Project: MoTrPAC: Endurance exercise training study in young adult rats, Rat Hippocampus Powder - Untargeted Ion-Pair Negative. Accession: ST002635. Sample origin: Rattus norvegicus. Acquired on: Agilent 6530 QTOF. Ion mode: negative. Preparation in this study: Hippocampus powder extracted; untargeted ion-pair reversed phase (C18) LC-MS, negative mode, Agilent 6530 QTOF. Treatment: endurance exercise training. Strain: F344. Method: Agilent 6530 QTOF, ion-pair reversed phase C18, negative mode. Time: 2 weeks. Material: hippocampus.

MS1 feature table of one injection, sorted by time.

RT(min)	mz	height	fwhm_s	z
14.35	952.027	1.4e3	16	-
14.35	1025.019	1.3e3	23	-
14.35	960.017	1.2e3	15	1
14.35	546.256	1.1e3	4	-
14.35	389.989	1.0e3	11	-
14.37	472.249	2.4e3	16	-
14.37	1168.033	2.1e3	28	-
14.37	1130.028	1.9e3	22	-
14.37	1080.029	1.8e3	23	-
14.37	1133.020	1.6e3	31	1
14.37	1076.027	1.6e3	11	-
14.37	964.014	1.5e3	19	-
14.37	1105.015	1.5e3	13	-
14.37	498.283	1.5e3	17	-
14.37	1002.009	1.4e3	25	1
14.37	1010.018	1.3e3	23	-
14.37	553.997	1.3e3	19	-
14.37	968.018	1.2e3	32	-
14.37	944.972	1.2e3	8	-
14.37	859.979	1.2e3	10	-
14.37	1000.994	1.1e3	11	-
14.37	916.007	1.1e3	20	-
14.38	468.274	2.3e3	14	-
14.38	1182.030	2.1e3	29	-
14.38	1062.009	2.1e3	19	-
14.38	1170.031	1.9e3	24	-
14.38	1184.040	1.9e3	12	-
14.38	1176.027	1.9e3	21	-
14.38	1096.022	1.8e3	16	-
14.38	1084.026	1.8e3	13	-
14.38	1150.031	1.6e3	33	-
14.38	1192.034	1.6e3	13	-
14.38	407.255	1.4e3	17	-
14.38	1091.020	1.4e3	13	1
14.38	1073.028	1.3e3	15	-
14.38	993.014	1.2e3	12	-
14.38	930.021	1.1e3	12	-
14.38	474.969	1.0e3	9	-
14.38	918.010	1.0e3	12	-
14.38	932.015	1.0e3	16	-
14.38	941.026	9.7e2	13	-
14.40	1197.022	1.9e3	18	1
14.40	546.268	1.4e3	13	-
14.40	920.011	1.3e3	25	-
14.42	484.264	4.0e3	17	-
14.42	976.959	3.8e3	10	-
14.42	1028.024	1.9e3	27	1
14.42	1152.033	1.9e3	10	-
14.42	1154.030	1.8e3	23	-
14.42	1054.023	1.8e3	26	-
14.42	1128.027	1.7e3	21	-
14.42	1166.035	1.7e3	16	-
14.42	1019.008	1.4e3	15	-
14.42	1053.007	1.4e3	11	-
14.42	471.992	1.3e3	15	-
14.42	556.268	1.3e3	19	-
14.42	808.006	1.2e3	9	-
14.42	896.027	1.1e3	8	-
14.42	914.019	1.1e3	5	-
14.43	379.145	3.9e3	7	-
14.43	787.229	2.9e3	6	-
14.43	544.265	2.7e3	15	-
14.43	1061.923	2.7e3	9	-
14.43	1146.899	2.6e3	10	-
14.43	1148.028	2.0e3	16	-
14.43	872.202	2.0e3	7	1
14.43	617.280	1.8e3	6	-
14.43	1138.019	1.8e3	30	1
14.43	1016.014	1.8e3	25	-
14.43	957.177	1.6e3	6	-
14.43	1022.007	1.4e3	13	-
14.43	1127.127	1.4e3	8	-
14.43	1167.011	1.4e3	16	-
14.43	810.576	1.4e3	14	-
14.43	1057.009	1.3e3	6	-
14.43	892.980	1.3e3	8	-
14.43	994.010	1.2e3	34	-
14.43	461.146	1.2e3	4	-
14.43	1055.007	1.1e3	13	-
14.43	946.014	1.1e3	25	1
14.43	928.012	1.1e3	23	-
14.43	808.995	1.1e3	9	-
14.43	952.009	1.1e3	23	-
14.43	796.499	9.4e2	5	-
14.45	475.307	2.5e3	6	-
14.45	1142.025	2.1e3	28	1
14.45	702.258	2.0e3	8	-
14.45	981.995	1.9e3	4	-
14.45	1122.023	1.9e3	28	-
14.45	1190.029	1.8e3	37	-
14.45	1114.026	1.7e3	27	-
14.45	1100.014	1.7e3	6	-
14.45	497.304	1.6e3	18	-
14.45	1059.003	1.6e3	15	1
14.45	1004.009	1.6e3	17	-
14.45	1026.012	1.5e3	21	-
14.45	970.002	1.5e3	11	1
14.45	1022.027	1.5e3	18	-
14.45	469.015	1.4e3	16	-
14.45	648.317	1.3e3	6	-
14.45	1183.013	1.3e3	4	-
14.45	595.298	1.2e3	4	-
14.45	1085.013	1.2e3	12	-
14.45	141.016	1.1e3	50	-
14.45	464.123	1.1e3	6	-
14.47	503.368	4.4e3	5	1
14.47	801.963	2.4e3	6	-
14.47	1184.027	2.1e3	22	-
14.47	1090.014	2.0e3	17	-
14.47	512.292	1.6e3	22	-
14.47	1092.018	1.5e3	13	-
14.47	387.016	1.2e3	12	-
14.47	934.005	1.1e3	14	-
14.47	914.004	1.1e3	10	-
14.47	469.279	1.0e3	14	-
14.47	493.321	9.8e2	16	-
14.48	809.579	3.6e3	13	-
14.48	872.006	2.3e3	6	-
14.48	1038.003	2.1e3	11	-
14.48	1046.010	1.9e3	5	-
14.48	1156.027	1.7e3	19	-
14.48	1032.005	1.7e3	6	-
14.48	1110.023	1.6e3	21	-
14.48	930.000	1.0e3	13	-
14.50	1038.021	2.1e3	9	-
14.50	1172.027	2.1e3	17	-
14.50	1034.006	1.9e3	21	-
14.50	1152.019	1.7e3	12	-
14.50	1050.018	1.4e3	11	1
14.50	996.020	1.2e3	18	-
14.50	1132.102	9.9e2	6	-
14.50	899.999	9.4e2	17	-
14.50	958.025	9.4e2	20	-
14.52	741.795	3.2e3	8	-
14.52	112.984	2.1e3	8	-
14.52	1066.017	2.1e3	29	-
14.52	1116.028	1.8e3	14	-
14.52	468.279	1.7e3	24	-
14.52	1082.010	1.6e3	12	-
14.52	1064.020	1.6e3	13	-
14.52	1028.008	1.5e3	15	-
14.52	1163.014	1.5e3	13	-
14.52	953.022	1.5e3	14	-
14.52	1006.003	1.5e3	11	-
14.52	1042.015	1.4e3	20	-
14.52	471.995	1.4e3	8	-
14.52	988.008	1.3e3	24	-
14.52	1101.017	1.3e3	12	1
14.52	1187.018	1.1e3	7	-
14.52	1075.021	1.1e3	13	-
14.52	922.013	1.1e3	21	-
14.52	571.319	1.0e3	11	-
14.53	1157.022	1.2e3	14	-
14.53	990.024	1.2e3	18	-
14.53	1063.014	1.2e3	9	-
14.55	911.746	3.6e3	6	-
14.55	484.268	3.0e3	8	1
14.55	586.316	2.0e3	18	1
14.55	1174.022	1.8e3	15	-
14.55	1146.028	1.7e3	24	-
14.55	512.301	1.6e3	15	-
14.55	388.238	1.6e3	6	-
14.55	1192.037	1.4e3	19	-
14.55	1018.017	1.3e3	23	-
14.55	868.048	1.2e3	6	-
14.55	894.006	1.0e3	8	-
14.55	787.597	9.7e2	8	1
14.57	886.021	2.1e3	5	-
14.57	1148.022	2.0e3	16	1
14.57	489.357	1.8e3	8	-
14.57	955.993	1.6e3	23	-
14.57	540.279	1.2e3	7	-
14.57	992.980	1.2e3	11	-
14.57	947.996	1.2e3	6	-
14.57	1100.023	1.1e3	22	-
14.57	918.995	1.0e3	15	-
14.57	551.023	9.7e2	7	-
14.58	1075.958	4.1e3	4	-
14.58	309.169	2.6e3	5	-
14.58	1084.015	1.5e3	21	-
14.58	1141.024	1.4e3	10	-
14.58	554.291	1.3e3	11	1
14.58	999.999	1.2e3	4	-
14.58	985.004	1.2e3	20	-
14.58	1147.008	1.1e3	5	-
14.58	1159.028	1.1e3	15	-
14.58	1179.022	1.1e3	5	-
14.58	1027.007	9.4e2	4	-
14.60	1160.932	2.7e3	5	-
14.60	394.167	1.8e3	4	-
14.60	994.023	1.3e3	12	-
14.60	551.312	1.2e3	7	-
14.60	387.020	1.1e3	9	-
14.60	558.281	1.0e3	9	-
14.62	900.242	4.2e3	4	1
14.62	544.272	3.7e3	15	-
14.62	985.219	3.2e3	4	-
14.62	1070.193	3.1e3	4	-
14.62	478.141	2.7e3	4	-
14.62	730.607	2.1e3	11	-
14.62	1155.169	2.1e3	5	1
14.62	731.608	2.0e3	8	-
14.62	543.358	2.0e3	6	-
14.62	822.595	1.5e3	11	1
14.62	1136.019	1.4e3	8	-
14.62	1128.013	1.4e3	4	-
14.62	398.140	1.3e3	5	-
14.62	978.002	1.2e3	8	-
14.62	565.323	1.2e3	4	-
14.62	942.004	1.1e3	16	-
14.62	1095.031	9.5e2	19	-
14.63	518.261	2.1e3	4	-
14.63	143.989	1.2e3	14	-
14.63	948.015	1.0e3	6	-
14.65	496.303	4.4e3	9	-
14.65	745.464	3.5e3	8	-
14.65	1123.396	2.7e3	9	-
14.65	1038.021	1.5e3	16	-
14.65	563.121	1.5e3	6	-
14.65	1166.047	1.2e3	9	-
14.65	1113.029	9.5e2	13	-
14.67	353.201	4.4e3	3	-
14.67	931.463	4.1e3	7	-
14.67	815.282	4.1e3	4	-
14.67	572.312	3.7e3	12	-
14.67	557.427	3.6e3	4	-
14.67	557.175	1.8e3	9	-
14.67	988.025	1.5e3	12	-
14.67	647.328	1.5e3	6	-
14.67	901.261	1.5e3	6	-
14.67	1096.042	1.4e3	5	-
14.67	907.013	1.3e3	6	-
14.67	1194.035	1.2e3	12	-
14.67	568.094	1.2e3	7	-
14.67	1170.048	1.2e3	5	1
14.67	1106.042	1.2e3	5	1
14.67	1120.030	1.1e3	15	1
14.67	1030.020	1.1e3	9	-
14.67	503.381	1.1e3	5	-
14.67	1072.037	1.0e3	7	-
14.68	809.600	4.4e3	15	-
14.68	734.411	4.2e3	5	1
14.68	389.309	4.0e3	15	-
14.68	990.990	3.5e3	6	-
14.68	1070.209	2.6e3	4	-
14.68	985.234	2.6e3	5	1
14.68	475.175	2.4e3	5	-
14.68	824.555	2.4e3	6	-
14.68	902.426	2.2e3	7	1
14.68	1040.032	2.1e3	18	-
14.68	390.312	1.8e3	9	-
14.68	731.308	1.6e3	4	-
14.68	1155.190	1.6e3	5	-
14.68	429.335	1.6e3	4	-
14.68	565.334	1.5e3	7	-
14.68	1174.043	1.2e3	5	-
14.68	1186.048	1.2e3	12	-
14.68	551.325	1.2e3	8	-
14.68	1086.032	1.1e3	7	-
14.68	432.306	1.1e3	5	-
14.68	728.644	1.1e3	12	-
14.68	1136.041	1.0e3	6	1
14.68	1042.030	9.8e2	6	-
14.70	397.226	3.0e3	5	-
14.70	880.443	2.4e3	5	1
14.70	924.406	2.1e3	5	-
14.70	475.335	1.6e3	10	-
14.70	495.321	1.4e3	15	-
14.70	992.007	1.4e3	7	-
14.70	1180.043	1.4e3	5	-
14.70	1009.384	1.4e3	5	-
14.70	727.642	1.4e3	15	-
14.70	1152.034	1.3e3	13	-
14.70	374.164	1.3e3	5	-
14.70	868.566	1.2e3	8	-
14.70	474.978	1.2e3	15	-
14.70	554.006	1.1e3	15	-
14.70	1179.038	1.1e3	7	-
14.70	811.598	9.7e2	22	-
14.72	297.153	3.6e3	12	-
14.72	481.258	3.1e3	6	1
14.72	557.285	1.9e3	10	-
14.72	728.267	1.9e3	7	-
14.72	586.328	1.8e3	15	1
14.72	867.448	1.1e3	5	-
14.72	1170.028	1.0e3	13	1
14.72	472.338	9.8e2	9	-
14.72	566.238	9.8e2	5	-
14.73	826.786	2.1e3	15	-
14.73	731.622	1.9e3	15	-
14.73	441.254	1.9e3	4	-
14.73	996.740	1.7e3	14	-
14.73	667.624	1.7e3	12	-
14.73	1062.029	1.3e3	9	-
14.73	871.246	1.2e3	7	-
14.75	1129.152	3.2e3	6	1
14.75	327.195	2.9e3	7	-
14.75	786.269	2.4e3	9	1
14.75	571.854	1.8e3	15	-
14.75	741.807	1.8e3	15	-
14.75	491.322	1.8e3	15	-
14.75	1081.719	1.6e3	12	-
14.75	401.898	1.4e3	9	-
14.75	1140.038	1.3e3	13	-
14.75	231.944	1.3e3	15	-
14.75	508.276	1.0e3	10	-
14.77	1044.174	4.1e3	6	-
14.77	845.181	3.0e3	5	1
14.77	570.327	2.7e3	24	-
14.77	783.294	2.6e3	6	1
14.77	1188.562	2.2e3	5	1
14.77	930.158	2.1e3	6	-
14.77	656.830	2.1e3	15	-
14.77	911.764	1.9e3	15	-
14.77	1100.109	1.8e3	5	-
14.77	945.478	1.8e3	5	-
14.77	632.280	1.7e3	17	-
14.77	1015.138	1.7e3	5	-
14.77	1166.695	1.6e3	9	-
14.77	485.278	1.5e3	9	-
14.77	882.615	1.2e3	9	1
14.77	787.612	1.2e3	15	-
14.77	1185.084	1.1e3	7	-
14.77	143.992	1.1e3	12	-
14.77	402.296	1.0e3	13	-
14.77	1034.000	9.8e2	10	-
14.77	1002.021	9.8e2	8	-
14.78	590.250	3.7e3	11	1
14.78	730.621	3.4e3	15	-
14.78	533.286	2.6e3	6	-
14.78	489.365	1.9e3	15	-
14.78	253.217	1.8e3	8	-
14.78	725.228	1.7e3	6	-
14.78	1052.434	1.4e3	5	-
14.78	672.253	1.4e3	7	-
14.78	953.036	1.0e3	15	-
14.78	469.027	9.9e2	14	-
14.78	486.874	9.7e2	14	-
14.80	532.276	3.1e3	11	-
14.80	822.613	2.2e3	14	-
14.80	894.455	1.5e3	5	-
14.80	323.188	1.3e3	6	-
14.80	732.620	1.2e3	11	-
14.83	591.348	4.2e3	8	-
14.83	297.131	3.3e3	8	-
14.83	673.307	3.0e3	8	1
14.83	1004.929	2.6e3	8	-
14.83	688.234	2.4e3	10	1
14.83	873.390	2.1e3	10	-
14.83	312.149	2.1e3	7	-
14.83	1042.329	2.0e3	8	-
14.83	652.331	1.9e3	7	-
14.83	958.362	1.8e3	10	-
14.83	852.523	1.4e3	7	1
14.83	852.411	1.3e3	8	-
14.83	848.387	1.3e3	11	-
14.83	1025.485	1.2e3	11	-
14.83	561.314	1.2e3	14	-
14.83	553.967	1.2e3	11	-
14.83	727.537	1.1e3	11	-
14.83	1156.433	1.1e3	10	-
14.85	507.273	3.9e3	11	-
14.85	779.210	3.1e3	7	-
14.85	920.026	3.1e3	8	-
14.85	872.451	2.9e3	7	1
14.85	864.188	2.5e3	7	-
14.85	669.297	2.4e3	6	-
14.85	688.281	2.3e3	13	-
14.85	489.191	2.0e3	7	-
14.85	758.335	1.7e3	10	-
14.85	408.190	1.6e3	8	-
14.85	558.296	1.2e3	15	-
14.85	958.434	1.2e3	7	-
14.85	668.626	1.2e3	15	-
14.85	495.333	1.2e3	11	-
14.85	613.279	1.0e3	9	-
14.87	651.376	3.7e3	7	-
14.87	552.332	3.4e3	7	-
14.87	673.358	3.0e3	7	-
14.87	1174.961	1.6e3	7	-
14.87	577.144	1.6e3	8	-
14.87	751.074	1.4e3	10	-
14.87	1034.142	1.1e3	7	-
14.88	919.958	3.0e3	10	-
14.88	730.567	3.0e3	11	1
14.88	826.409	2.7e3	13	-
14.88	953.423	2.7e3	8	1
14.88	492.128	2.0e3	8	-
14.88	928.019	1.9e3	7	-
14.88	928.220	1.9e3	8	-
14.88	822.552	1.8e3	11	-
14.88	667.211	1.7e3	10	-
14.88	583.241	1.5e3	10	-
14.88	1013.191	1.2e3	8	1
14.88	408.160	1.2e3	10	-
14.88	664.245	1.2e3	7	-
14.88	574.125	1.1e3	7	-
14.88	849.392	9.9e2	7	-
14.90	570.287	2.6e3	14	-
14.92	834.987	3.9e3	10	-
